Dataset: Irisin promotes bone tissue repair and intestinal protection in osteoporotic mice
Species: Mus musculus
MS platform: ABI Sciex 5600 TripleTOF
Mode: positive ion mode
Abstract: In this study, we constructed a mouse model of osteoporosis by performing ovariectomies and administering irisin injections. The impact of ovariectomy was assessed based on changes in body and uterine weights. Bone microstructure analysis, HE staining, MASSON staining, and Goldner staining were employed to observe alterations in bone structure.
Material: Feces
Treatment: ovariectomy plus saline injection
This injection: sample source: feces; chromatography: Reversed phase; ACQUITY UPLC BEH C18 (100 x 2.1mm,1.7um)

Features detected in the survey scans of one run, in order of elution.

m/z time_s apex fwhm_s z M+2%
99.056 757 4.6e6 3 - -
85.040 757 4.6e6 6 - -
101.071 757 3.0e6 3 - -
81.045 757 2.2e6 5 - -
139.074 757 1.9e6 4 - -
100.064 757 1.8e6 5 - -
125.084 757 1.2e6 7 - -
163.098 757 9.1e5 8 - -
138.066 757 9.0e5 6 - -
97.077 757 8.3e5 3 - -
707.522 757 7.9e5 10 - -
313.274 758 2.1e6 28 1 -
101.110 758 2.0e6 165 - -
128.139 758 1.4e6 6 - -
331.285 758 1.4e6 22 1 -
691.548 759 6.8e6 15 1 -
111.092 759 6.4e6 5 - -
734.578 759 3.4e6 15 1 -
75.101 759 2.7e6 20 - -
128.107 759 2.4e6 189 - -
756.560 759 2.0e6 13 1 -
762.559 759 1.7e6 17 1 -
409.384 759 1.4e6 5 1 -
709.520 759 1.2e6 13 - -
102.119 759 1.2e6 163 - -
103.131 759 1.0e6 157 - -
87.092 759 5.7e6 6 - -
87.056 759 4.1e6 5 - -
158.093 759 9.5e5 4 - -
90.977 759 8.4e5 3 - -
130.150 759 8.2e5 35 - -
134.081 760 6.2e6 3 - -
194.118 760 4.5e6 3 - -
146.981 760 4.3e6 7 - -
130.061 760 3.5e6 3 - -
159.149 760 2.7e6 3 - -
152.093 760 2.6e6 3 - -
90.056 760 1.8e6 5 - -
224.129 760 1.5e6 4 - -
76.076 760 1.3e6 2 - -
312.943 761 6.4e6 2 - -
168.016 761 6.1e6 2 - -
138.995 761 6.0e6 3 - -
328.916 761 5.2e6 2 - -
82.538 761 4.9e6 9 - -
154.486 761 4.8e6 3 - -
276.027 761 4.5e6 2 - -
151.035 761 4.4e6 2 - -
287.889 761 4.4e6 2 - -
211.553 761 4.3e6 3 2 -
810.601 761 4.1e6 3 1 27
84.960 761 3.9e6 2 - -
140.962 761 3.5e6 3 - -
289.890 761 3.4e6 2 - -
208.040 761 3.1e6 2 - -
92.523 761 3.1e6 3 - -
154.005 761 2.7e6 2 - -
83.518 761 2.4e6 3 - -
220.539 761 2.4e6 3 - -
171.006 761 2.4e6 2 - -
143.997 761 2.3e6 2 - -
139.963 761 2.1e6 9 - -
116.962 761 1.7e6 3 - -
102.031 761 1.7e6 3 - -
174.999 761 1.7e6 3 - -
123.041 761 1.7e6 37 - -
91.025 761 1.6e6 3 - -
94.546 761 1.6e6 2 - -
129.979 761 1.4e6 2 - -
88.051 761 1.2e6 2 - -
112.979 761 1.1e6 3 - -
95.044 761 1.0e6 9 - -
83.536 761 7.9e5 3 - -
261.131 761 7.1e5 24 - -
142.959 761 7.1e5 9 - -
82.023 761 6.7e6 3 - -
104.031 761 6.3e6 3 - -
99.013 761 4.5e6 15 - -
110.519 761 4.2e6 9 - -
117.960 761 3.8e6 5 - -
153.994 761 3.6e6 5 - -
102.533 761 3.5e6 4 - -
760.585 761 3.3e6 3 1 -
170.985 761 3.2e6 3 - -
112.967 761 3.2e6 6 - -
412.778 761 3.0e6 3 - -
97.969 761 2.8e6 5 - -
90.008 761 2.7e6 13 - -
101.012 761 2.3e6 3 - -
463.260 761 2.1e6 3 - -
420.764 761 2.0e6 6 - -
205.018 761 1.7e6 4 - -
224.989 761 1.6e6 6 - -
163.991 761 1.6e6 4 - -
399.770 761 1.4e6 3 - -
341.924 761 1.4e6 3 - -
102.038 761 1.4e6 3 - -
129.959 761 1.2e6 8 - -
174.988 761 1.2e6 3 - -
165.991 761 1.0e6 3 - -
221.994 761 1.0e6 5 - -
432.765 761 9.0e5 5 - -
408.258 761 8.8e5 4 - -
250.973 761 8.0e5 3 - -
354.933 761 7.7e5 4 - -
130.522 762 3.1e6 5 - -
108.023 762 2.9e6 6 - -
119.014 762 2.7e6 5 - -
178.991 762 2.3e6 9 - -
472.248 762 1.2e6 3 - -
627.536 762 1.0e6 3 - -
471.748 762 9.4e5 5 - -
407.757 762 9.2e5 4 - -
524.372 762 7.4e5 5 - -
165.983 763 6.3e6 9 - -
166.991 763 1.6e6 9 - -
181.978 763 1.4e6 9 - -
116.524 763 3.2e6 7 - -
154.967 763 2.4e6 9 - -
193.007 763 1.2e6 5 - -
166.955 763 1.1e6 7 - -
227.983 763 1.1e6 31 - -
140.951 764 2.0e6 9 - -
110.016 764 2.0e6 13 - -
99.011 764 1.9e6 18 - -
219.539 765 1.9e6 24 - -
90.006 765 1.3e6 11 - -
98.016 765 9.2e5 15 - -
77.999 765 5.1e6 25 - -
153.011 765 1.0e6 24 - -
239.149 765 8.8e5 24 - -
114.967 765 8.5e5 58 - -
138.480 765 7.1e5 15 - -
152.995 766 5.4e6 24 - -
111.969 766 2.7e6 57 - -
249.939 766 2.0e6 22 - -
196.017 766 1.4e6 13 - -
168.484 766 7.0e5 7 - -
169.966 767 6.9e5 7 - -
147.971 767 4.2e6 18 - -
155.994 767 3.5e6 23 - -
110.025 767 1.4e6 14 - -
304.892 767 7.1e5 9 - -
147.031 768 3.7e6 27 - -
98.516 768 1.2e6 10 - -
199.030 768 1.1e6 22 - -
197.993 768 1.1e6 28 - -
247.944 768 1.1e6 24 - -
94.503 769 2.6e6 24 - -
213.983 769 4.0e6 5 - -
131.930 769 2.5e6 5 - -
170.961 769 1.7e6 4 - -
215.980 769 1.1e6 5 - -
133.927 769 8.2e5 5 - -
180.951 770 2.2e6 14 - -
189.959 770 1.0e6 6 - -
282.911 771 7.2e6 4 1 5
266.939 771 1.0e6 4 - -
254.916 771 7.7e5 4 - -
294.863 771 7.5e5 10 - -
280.916 771 7.3e5 6 - -
199.976 771 3.8e6 3 - -
184.003 771 2.0e6 3 - -
241.884 771 1.9e6 5 - -
182.948 771 1.7e6 14 - -
201.976 771 1.5e6 4 - -
258.887 771 6.9e5 7 - -
102.510 772 5.8e6 25 - -
146.039 772 1.4e6 29 - -
233.967 772 8.4e5 28 - -
149.956 772 7.7e5 33 - -
93.504 773 4.4e6 22 - -
115.016 773 2.9e6 23 - -
162.985 773 9.0e5 24 - -
200.992 773 7.8e5 32 - -
235.001 775 4.3e6 6 - -
103.508 775 3.6e6 24 - -
250.973 775 1.4e6 6 - -
276.027 775 1.2e6 5 - -
194.976 775 2.5e6 27 - -
104.507 775 2.4e6 23 - -
116.015 775 2.1e6 22 - -
95.502 775 1.9e6 23 - -
104.009 776 1.7e6 41 - -
190.980 777 6.8e6 30 1 54
111.985 777 1.6e6 40 - -
121.958 777 1.1e6 25 - -
171.035 777 1.1e6 26 - -
149.953 780 2.9e6 33 - -
153.949 780 1.1e6 36 - -
159.965 781 1.0e6 100 - -
169.998 782 1.6e6 36 - -
151.950 782 1.7e6 33 - -
172.997 783 9.8e5 32 - -
159.962 791 7.0e5 104 - -
276.897 791 8.0e5 43 - -
87.005 795 6.9e5 39 - -
129.055 797 1.6e6 31 - -
110.522 800 2.1e6 4 - -
90.009 800 9.4e5 4 - -
110.522 803 1.4e6 9 - -
90.009 804 7.0e5 14 - -
129.055 806 1.7e6 6 - -
99.084 811 7.6e5 17 - -
129.055 811 1.4e6 5 - -
107.951 826 9.0e5 55 - -
99.084 850 8.5e5 9 - -
99.084 889 8.6e5 6 - -
